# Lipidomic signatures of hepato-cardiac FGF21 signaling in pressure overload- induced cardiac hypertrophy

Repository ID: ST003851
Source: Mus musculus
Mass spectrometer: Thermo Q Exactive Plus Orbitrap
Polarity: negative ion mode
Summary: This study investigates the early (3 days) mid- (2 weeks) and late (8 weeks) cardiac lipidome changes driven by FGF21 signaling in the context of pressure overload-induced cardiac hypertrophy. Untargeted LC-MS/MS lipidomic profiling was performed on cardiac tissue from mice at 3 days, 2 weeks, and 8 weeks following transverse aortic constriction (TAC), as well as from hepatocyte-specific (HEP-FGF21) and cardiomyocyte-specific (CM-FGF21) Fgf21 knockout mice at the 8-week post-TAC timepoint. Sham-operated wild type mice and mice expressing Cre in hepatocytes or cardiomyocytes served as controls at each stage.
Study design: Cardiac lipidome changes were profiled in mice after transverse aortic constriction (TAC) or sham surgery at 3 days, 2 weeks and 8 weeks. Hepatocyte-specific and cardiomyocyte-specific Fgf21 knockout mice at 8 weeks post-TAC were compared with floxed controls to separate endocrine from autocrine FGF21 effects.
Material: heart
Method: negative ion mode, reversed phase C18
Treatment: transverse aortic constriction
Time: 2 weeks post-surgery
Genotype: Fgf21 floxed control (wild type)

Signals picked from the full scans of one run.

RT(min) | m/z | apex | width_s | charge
6.74 | 180.9882 | 9.1e4 | 22 | -
6.74 | 529.0306 | 9.0e4 | 22 | -
6.74 | 839.5434 | 8.2e4 | 6 | -
6.74 | 391.0024 | 7.2e4 | 20 | -
6.74 | 271.0012 | 7.1e4 | 17 | -
6.74 | 377.0249 | 7.1e4 | 8 | -
6.74 | 535.0219 | 6.9e4 | 13 | -
6.74 | 515.0516 | 6.5e4 | 17 | -
6.75 | 1025.5071 | 2.4e5 | 12 | -
6.75 | 836.5814 | 1.1e5 | 11 | -
6.75 | 200.1184 | 1.0e5 | 18 | -
6.75 | 230.9877 | 8.6e4 | 5 | -
6.75 | 308.9981 | 8.3e4 | 22 | -
6.75 | 255.0260 | 7.5e4 | 17 | -
6.76 | 283.0012 | 1.2e5 | 27 | -
6.76 | 212.9972 | 1.1e5 | 8 | -
6.76 | 305.0231 | 9.9e4 | 19 | -
6.76 | 751.5124 | 9.0e4 | 11 | -
6.76 | 276.9916 | 8.7e4 | 17 | -
6.76 | 583.0398 | 8.5e4 | 20 | -
6.76 | 375.0089 | 6.3e4 | 6 | -
6.78 | 193.9257 | 3.4e5 | 22 | -
6.78 | 342.8556 | 2.9e5 | 12 | -
6.78 | 337.0297 | 1.0e5 | 26 | -
6.78 | 369.0362 | 8.6e4 | 21 | -
6.78 | 300.9919 | 8.4e4 | 21 | -
6.78 | 413.0058 | 7.8e4 | 26 | -
6.78 | 358.9956 | 7.6e4 | 23 | -
6.78 | 183.0064 | 7.5e4 | 7 | -
6.79 | 341.8579 | 2.1e5 | 12 | -
6.79 | 772.5297 | 1.3e5 | 8 | -
6.79 | 429.0369 | 8.5e4 | 20 | -
6.79 | 319.0025 | 8.4e4 | 23 | -
6.79 | 205.0085 | 7.8e4 | 18 | -
6.79 | 459.0277 | 6.4e4 | 24 | -
6.79 | 403.0218 | 6.4e4 | 23 | -
6.80 | 745.5294 | 1.9e5 | 8 | 1
6.80 | 659.5141 | 1.3e5 | 11 | 1
6.80 | 202.9928 | 1.2e5 | 26 | -
6.80 | 455.0143 | 7.9e4 | 18 | -
